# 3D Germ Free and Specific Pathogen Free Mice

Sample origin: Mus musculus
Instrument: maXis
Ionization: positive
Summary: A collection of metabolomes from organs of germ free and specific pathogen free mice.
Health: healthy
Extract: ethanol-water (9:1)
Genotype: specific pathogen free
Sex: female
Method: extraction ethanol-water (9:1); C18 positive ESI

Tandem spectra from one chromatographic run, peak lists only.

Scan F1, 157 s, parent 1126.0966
strong (>30%): 188.0740 205.0980 922.0056
medium (5-30%): 64.0832 85.0418 118.0684 144.0840 146.0615 155.0111 187.9119 188.1082 189.0773 206.1002 266.1101 271.0814 362.2773 380.1733 384.1116 393.1618 504.2496 514.1762 587.3784 618.6952 619.1452 695.2729 760.2893 795.5879 826.1989 833.2762 869.8480 921.1730 923.0226 981.0355 1009.1585 1032.1346 1103.5458

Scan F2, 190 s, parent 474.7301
strong (>30%): 86.1018 120.0851 128.1089 129.1042 173.1313 201.1266 215.1454 231.0618 243.1286 245.0764
medium (5-30%): 84.0860 87.1110 93.0795 99.0321 104.0593 113.1087 130.0875 147.1133 159.0771 173.1732 198.0843 203.1031 216.1366 230.1260 236.1414 244.0938 244.1313 246.1447 272.1113 298.1446 315.1669 326.1441 344.1463 345.6511 346.2685 405.1952

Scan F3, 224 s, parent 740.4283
strong (>30%): 212.1040 325.1861 471.2589
medium (5-30%): 86.1038 147.0785 161.0605 173.1090 201.1229 204.0909 214.1190 221.1360 260.1033 261.0937 261.1623 270.1821 282.1762 288.1174 300.1923 313.1234 313.1480 348.8848 357.2927 359.1889 367.2315 382.2108 408.2028 426.2348 454.2303 464.2547 472.2513 477.2970 496.2644 554.2371 566.3671 577.3353 740.4301

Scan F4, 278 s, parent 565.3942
strong (>30%): 565.3928
medium (5-30%): 59.9454 86.0990 98.0731 116.0768 130.0708 157.1117 159.0912 159.1238 185.1346 199.1479 206.1234 212.0992 232.0961 234.1447 235.0764 237.1350 268.1794 281.1159 314.1617 343.1275 347.1454 351.1680 352.2043 354.0908 355.2755 365.1629 371.8166 388.6575 404.1591 427.0409 472.1686 478.7309 501.2138 547.3787 563.2912

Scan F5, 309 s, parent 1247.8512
strong (>30%): 837.5484 838.5521 839.5623 840.5677
medium (5-30%): 301.9236 356.2824 363.6593 390.1835 426.1747 429.2653 431.2743 431.7615 444.2669 447.2635 449.2836 479.7754 544.1282 623.5100 631.3872 719.2723 740.9067 806.4341 824.3708 835.5311 836.5355 837.0654 837.6207 841.4955 841.5687 841.6743 842.5730 843.5828 844.3927 854.5315 938.5507 977.5263

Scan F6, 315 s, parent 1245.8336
strong (>30%): 429.2594 431.2766 835.5300 836.5392 837.5435 838.5495 839.5569
medium (5-30%): 216.1892 270.3064 338.2226 391.2880 396.1988 407.2907 429.3343 429.9959 430.2631 430.3051 430.3587 430.4371 432.2787 433.2766 447.2726 448.2754 588.1786 625.1249 630.4232 630.8985 631.3578 632.9176 634.8440 638.2996 640.8182 835.1078 837.4187 837.7466 840.5566

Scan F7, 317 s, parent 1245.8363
strong (>30%): 429.2648 431.2748 837.5468 839.5616
medium (5-30%): 86.1029 186.0799 204.0939 306.0829 353.2464 391.2999 397.2322 427.2487 427.3168 430.2631 432.2825 447.2633 472.2989 590.7994 624.9362 630.3906 631.4013 632.4034 632.9250 633.4325 728.4990 835.5339 836.0216 836.5393 836.7287 837.0373 837.3499 838.5679 839.6465 840.5664 871.5200 1173.9856

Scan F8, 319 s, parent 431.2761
strong (>30%): 431.2737
medium (5-30%): 96.0580 97.9943 114.0597 134.0690 135.1229 139.0771 145.1093 159.1163 162.1368 165.1270 171.1061 173.1324 177.1281 184.0732 191.0089 193.1384 196.1334 199.1487 205.1222 208.1374 215.1760 225.1772 227.1442 238.1063 252.1534 255.2101 285.9013 297.2581 310.2490 311.0934 326.2622 355.2682 356.2735 358.2737 429.2588

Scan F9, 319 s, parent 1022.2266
strong (>30%): 373.2715 391.2837 817.5790 818.5818
medium (5-30%): 260.1544 337.2551 355.2619 374.2770 375.2820 392.2892 817.6799 819.5850
weak (<5%): 86.0991 173.0853 235.1709 294.7717 356.2773 369.1422 376.2839 385.7434 387.6627 393.3040 394.2960 439.3116 451.2437 465.2486 610.3323 631.1923 795.0602 817.4216 820.5953 823.0642 842.4586

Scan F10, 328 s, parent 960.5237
strong (>30%): 423.3611 441.3711 599.3909
medium (5-30%): 91.0484 109.1090 141.0185 145.0565 159.0277 163.0637 187.1551 189.1636 203.1741 206.2063 217.1983 219.1835 245.1917 247.2159 301.1263 303.0680 315.2656 321.0787 339.0903 347.1419 383.3303 391.2838 416.3181 423.4114 424.3630 425.3690 442.3762 443.3904 526.5140 581.3784 600.4014 617.4061 635.4070

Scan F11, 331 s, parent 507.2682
strong (>30%): 355.2617
medium (5-30%): 95.0902 121.1041 145.0540 160.1407 163.0871 163.1531 164.1525 173.1305 174.1642 175.1107 177.0432 177.1266 185.8490 209.0960 213.1685 219.1330 245.1490 253.1989 255.1764 256.2222 258.2690 261.1831 268.1530 285.1820 319.2439 336.1994 337.2497 355.3295 356.2643 363.2419 373.2776 399.1986 402.2466 451.3119 478.8520

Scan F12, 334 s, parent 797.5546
strong (>30%): 355.2633 373.2734
medium (5-30%): 337.2523 356.2653 371.2555 374.2744 389.2693
weak (<5%): 201.1649 245.1581 319.2460 353.2442 390.2641 391.2753

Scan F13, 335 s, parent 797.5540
strong (>30%): 355.2635 373.2736
medium (5-30%): 354.2499 356.2657 357.2732 371.2577 374.2775 375.2765 385.1773 389.2640 390.2651
weak (<5%): 187.1549 227.1794 259.1699 261.1884 337.2520 353.2452 391.2793

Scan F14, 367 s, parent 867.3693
strong (>30%): 453.1671 454.1688
medium (5-30%): 129.1078 188.0292 189.1238 228.1342 280.1432 385.8728 406.1923 415.2524 418.9915 428.3488 434.7120 437.1844 438.1931 444.2046 451.4905 453.0419 455.1680 473.0638 521.2775 543.3593 581.0797 583.3196 602.9158 613.0618 639.2693 665.2869 666.0562 669.0916 724.4484
weak (<5%): 195.1383 353.2614 424.2937 453.3120 456.6922

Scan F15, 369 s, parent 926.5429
strong (>30%): 437.1937 438.1967 922.0066 923.0126
medium (5-30%): 136.0789 138.0570 150.1010 154.9863 186.1286 189.9857 201.1204 229.0838 236.9057 260.7160 284.2033 305.1133 311.1672 342.0976 371.3264 415.2036 426.2447 437.2575 439.2020 443.1994 445.2943 453.1814 453.9391 455.1906 507.1551 510.3430 511.2999 563.8155 597.2766 633.4972 718.3561 924.0098

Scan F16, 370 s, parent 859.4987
strong (>30%): 437.1930
medium (5-30%): 141.0722 141.0934 175.1129 200.8580 204.0569 222.8835 223.1774 246.1826 275.0164 325.9861 343.1290 362.8905 396.7647 400.6863 425.2399 436.0350 437.2538 438.1950 439.2051 440.2083 440.9760 445.2357 445.3112 448.2439 497.3191 513.2977 570.0965 595.0732 625.2788 626.9352 628.8479 680.0572 692.1578 731.1891 734.2078

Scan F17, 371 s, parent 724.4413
strong (>30%): 437.1931 438.1946
medium (5-30%): 121.8674 135.1299 234.1206 247.1223 257.1018 307.2254 336.1492 351.1460 375.0244 416.2129 421.2935 426.0930 439.1993 440.2416 453.1657 454.1595 543.1553 618.2651 632.2072 703.3525
weak (<5%): 133.0675 142.9601 201.1314 381.8767 417.0365 431.5223 439.0496 465.0690 493.2932 552.1426 576.2833 583.1754 591.1519 710.0107

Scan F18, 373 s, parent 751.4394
strong (>30%): 437.1930
medium (5-30%): 102.0615 120.0854 171.1347 191.1792 213.1107 232.0294 239.0919 240.1011 245.1324 256.0539 335.2112 337.1612 337.2321 384.2534 423.3354 438.1930 439.1938 453.1766 561.7682
weak (<5%): 147.0770 191.0473 198.2296 237.1441 340.1514 346.1054 357.2059 370.2734 441.3136 499.1776 551.1382 574.2277 637.1542 638.4443 644.2587 719.5387

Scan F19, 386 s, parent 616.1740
strong (>30%): 616.1763
medium (5-30%): 111.0851 129.1122 142.9505 148.0477 150.9398 155.0110 160.1435 205.1999 207.0005 213.1283 224.1256 283.0142 283.0684 291.0263 292.7141 324.2369 325.3188 337.0949 337.2726 339.2797 347.1937 350.8330 355.2215 359.9012 360.9503 439.2251 457.2253 463.2230 473.1931 498.0461 498.1348 557.1722 557.2172 558.1552 613.3101

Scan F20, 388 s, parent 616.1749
strong (>30%): 557.1630 616.1784
medium (5-30%): 109.1049 125.0055 149.1358 163.0393 164.9408 178.1226 193.1580 239.1322 247.0255 259.1745 263.1998 265.2160 283.7412 291.9836 303.2032 307.2804 308.0963 315.1105 337.1012 351.2318 357.1463 359.9015 425.2974 429.2461 457.2318 473.1885 488.4269 498.1618 522.2603 545.1122 555.1729 558.1723 559.1620 614.1817

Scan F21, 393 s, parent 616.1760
strong (>30%): 616.1749
medium (5-30%): 104.1262 129.0716 303.1892 316.8984 319.2240 320.0947 337.0463 342.1049 451.0486 472.0308 485.2993 509.2029 523.5125 557.1627 558.1712 559.1724 614.1811
weak (<5%): 135.1230 186.1341 238.1863 279.1856 280.2295 305.2799 328.2042 329.9243 333.0403 354.8470 356.1363 484.3014 492.7988 511.4482 523.3260 546.4308 556.8561 592.1720

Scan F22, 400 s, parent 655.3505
strong (>30%): 616.1731 617.1746
medium (5-30%): 172.0750 199.0227 207.0054 211.0730 226.0822 240.1107 241.1035 262.1914 302.9160 323.0142 325.2867 330.1339 337.2216 352.7161 372.2273 383.2182 401.2198 402.7542 410.0273 463.2661 472.8736 479.3115 480.3139 481.4188 482.2434 557.1708 570.4337 608.3066 613.1700 614.1884 615.3870 618.1763 653.3818 655.3443

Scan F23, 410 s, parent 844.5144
strong (>30%): 518.3206
medium (5-30%): 104.1120 459.2487 460.2471 518.4014 519.3243 520.3264
weak (<5%): 86.1047 105.1122 121.0918 184.0706 187.1117 199.1853 243.1108 288.2119 331.7610 339.2908 372.1620 378.1799 389.0341 458.5034 458.7333 475.2062 484.3628 487.2896 496.3347 497.1993 502.1894 518.2047 522.8578 566.3389 583.0649 588.2797 638.2744

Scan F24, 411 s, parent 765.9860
strong (>30%): 518.3214
medium (5-30%): 86.0697 86.1047 104.1115 271.0520 273.0060 299.1566 349.2415 429.9876 435.2094 438.5166 439.2204 459.2520 460.2588 478.3389 479.6931 492.2254 493.2811 494.2783 496.3378 497.3457 515.8453 519.3290 520.2023 520.3287 535.0737 547.1700 593.4015 624.3050 673.3350 685.4643 751.5395 762.5602 762.9830 763.4947 764.4662

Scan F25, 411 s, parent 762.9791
strong (>30%): 104.1123 518.3202
medium (5-30%): 105.1122 157.1346 185.0780 217.1401 262.0369 281.1854 291.1893 310.2563 312.1885 357.2815 374.1049 392.9806 404.1875 437.1689 439.3620 447.2513 459.2600 480.7516 481.3096 496.3282 500.2980 515.2985 518.5352 519.3221 520.3310 544.3466 650.2422 655.3312 663.3039 687.2558 701.3453 727.4368 761.2269 762.9812

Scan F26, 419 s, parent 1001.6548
strong (>30%): 522.3525 523.3602 544.3392 545.3365
medium (5-30%): 69.8876 104.1102 104.1301 122.0692 306.2147 460.7276 471.2620 479.4227 480.2762 482.3548 485.2715 504.3875 511.0928 518.3124 522.0804 522.1713 524.3537 536.3706 543.2197 543.8453 543.9751 545.4095 546.3408 599.0799 618.3337 648.6409 658.2854 664.2661 708.1997 731.2530 887.0565 907.1385

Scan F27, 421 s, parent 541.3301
strong (>30%): 485.2634
medium (5-30%): 86.1021 104.0814 104.1111 104.1287 118.0920 146.9825 172.8056 177.0910 217.0754 217.2014 221.1151 221.7570 249.1103 339.2881 370.6637 380.7584 486.2680 492.7983
weak (<5%): 104.1437 236.9789 240.0919 261.1524 275.1513 278.9064 303.0436 309.0806 319.0781 319.2450 374.8777 411.2714 432.0175 447.7974 484.4847 487.2978 504.2701

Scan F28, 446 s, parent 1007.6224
strong (>30%): 482.3254 526.2849
medium (5-30%): 117.9994 184.0762 201.8709 218.0934 341.3068 342.3058 380.3016 421.2722 421.3387 422.2666 433.3085 443.2418 464.3038 465.3824 467.3185 482.1827 482.4141 483.3266 484.3277 485.7599 504.1207 504.3100 505.2996 522.3540 524.3738 524.4311 526.3715 526.4554 527.2922 533.2365 546.3525 572.2064 727.2606 881.5017

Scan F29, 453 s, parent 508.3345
strong (>30%): 367.3208 508.3336
medium (5-30%): 81.0769 85.1061 93.0757 95.0904 104.0126 124.0893 130.0989 137.1337 140.0705 155.0111 164.9356 167.0433 179.0940 184.0722 188.0018 201.1004 201.1257 204.0483 209.0821 230.1200 233.0785 246.1046 253.1647 259.1168 271.0650 277.2242 301.1609 321.1946 336.3320 341.3076 348.3133 373.2787 450.3000 455.1936

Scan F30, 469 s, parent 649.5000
strong (>30%): 321.2398
medium (5-30%): 130.0875 181.0893 184.0679 290.1894 304.2805 305.9228 307.2628 319.2293 319.7321 320.2242 322.2438 323.2221 323.2539 351.2475 352.2470 385.2793 447.2512
weak (<5%): 129.0558 163.0697 189.8460 262.1334 269.1278 284.8907 285.7704 319.9738 334.1659 335.7229 341.7631 350.2377 359.2417 394.1399 409.3552 427.9002 605.2803 632.2820

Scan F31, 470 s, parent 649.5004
strong (>30%): 321.2398 322.2435
medium (5-30%): 98.9886 104.1120 144.9849 197.0087 197.0784 230.1320 231.0708 277.7626 281.0254 285.0048 304.2595 305.1688 310.2177 318.8831 319.2209 321.1019 321.2004 322.2798 323.2187 323.2633 324.2835 324.3265 329.1628 333.2362 343.0762 350.2708 351.2512 351.3098 352.2531 362.2545 365.2951 367.2886 423.3113 470.3664

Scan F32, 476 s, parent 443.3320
strong (>30%): 443.3340
medium (5-30%): 76.0738 97.0954 109.0676 109.1029 136.0813 137.1407 139.0772 167.0688 176.9247 181.1349 189.1265 212.0358 213.1139 223.2042 231.1434 249.2801 255.1390 256.2324 268.1602 283.1154 287.8173 297.1762 311.1790 317.1640 320.1695 332.2646 333.2727 353.2974 373.2789 385.2638 388.0860 397.1569 399.2354 440.3835 441.2936

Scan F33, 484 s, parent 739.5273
strong (>30%): 209.1218 263.2340 264.2468 386.2590 739.5277
medium (5-30%): 110.8874 137.8470 163.1485 177.1680 198.1010 210.0232 217.2017 231.0135 231.2039 233.0210 241.0203 243.1432 245.0488 253.1364 299.0742 328.1793 335.1704 337.2709 341.3041 363.2864 363.3641 383.2416 384.7374 385.2386 385.2717 386.7528 387.2603 411.2086 461.1507 625.8558 724.2986

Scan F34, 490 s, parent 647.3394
strong (>30%): 291.1942 293.2060 347.1950 647.3446
medium (5-30%): 120.0877 149.0313 180.0688 203.1576 225.0222 247.2034 250.1091 251.1255 256.0191 273.2259 279.7936 291.2281 291.2637 293.1161 293.9704 295.1917 307.2209 334.3038 335.1693 337.2707 345.2186 347.2544 349.2227 360.2519 362.2922 375.2590 377.2687 378.2624 409.1781 473.3055 558.0715 591.3159

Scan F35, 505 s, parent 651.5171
strong (>30%): 321.2407
medium (5-30%): 109.1071 137.1454 193.0061 194.0625 197.0814 209.1081 229.9634 234.1147 258.2442 289.1363 293.2486 295.1204 310.3090 314.0776 315.2377 319.2608 322.0468 322.2110 322.2449 323.1096 323.2225 323.2573 324.2086 324.2753 325.0826 325.2132 329.1343 340.2217 349.2565 349.2825 351.2410 353.2648 356.3167 369.2039 377.2607

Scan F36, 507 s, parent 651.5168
strong (>30%): 321.2398
medium (5-30%): 129.0581 184.0762 220.1441 239.1231 321.2783 321.3124 322.2418 323.1072 323.2108 323.2518 325.2044 325.2450 330.1629 330.1954 332.3300 339.1629 349.2008 349.2723 350.2693 351.2514 352.2378 353.2668 365.1397 370.2359 373.2071 375.2325 379.2401 389.3246 398.2670 442.2085 446.1928 563.3488 591.0798 648.4410 649.3532

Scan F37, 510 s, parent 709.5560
strong (>30%): 353.2648 379.2805 380.2892
medium (5-30%): 351.2473 354.2662 355.2646 373.2111 377.2610 377.2945 378.3059 381.2991 381.3368 707.4261
weak (<5%): 156.0497 169.0298 175.9634 182.7998 184.0759 198.1206 201.1849 222.1510 321.2764 323.1854 343.2418 346.9826 352.1523 353.2050 357.2362 376.3314 376.9154 377.3683 379.4100 382.1252 382.7122 417.2880 513.2253

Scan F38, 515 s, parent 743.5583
strong (>30%): 109.1070 241.0237 253.1366 266.2605 384.1928 385.2009 385.2596 385.7606 386.2603 413.2174 414.2191 415.2140 743.5610
medium (5-30%): 81.0753 151.1500 231.0215 247.2511 254.1397 259.1105 265.2527 273.0608 289.0664 301.0940 339.2893 379.2759 380.2793 381.2818 382.2906 385.3036 387.2101 387.2437 387.2853 389.3058 391.2785 411.2057 514.4783

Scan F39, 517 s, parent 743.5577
strong (>30%): 253.1301 379.2772 384.1927 389.2988 413.2166 743.5610
medium (5-30%): 97.1071 121.9267 151.0499 184.0815 204.0825 223.0974 228.1119 229.0449 236.9150 265.2504 272.0643 283.1690 285.7706 298.9677 339.2897 356.8835 377.1641 380.2866 385.1900 385.2606 385.3466 385.7612 386.2542 388.2946 405.2962 419.3090 428.3076 601.5001 606.5502 680.4295

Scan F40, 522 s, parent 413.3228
strong (>30%): 413.3250
medium (5-30%): 92.0240 102.0634 105.0389 111.0839 132.1063 135.1254 149.0994 149.1334 151.0768 161.1287 163.1587 179.1447 181.0975 191.1906 193.1608 202.1222 203.1834 206.0980 222.0713 237.0895 250.1094 254.1970 259.2418 260.2446 301.1473 305.1968 319.2562 321.3195 342.4141 349.3197 351.2878 358.1690 362.3872 367.3118 411.2520
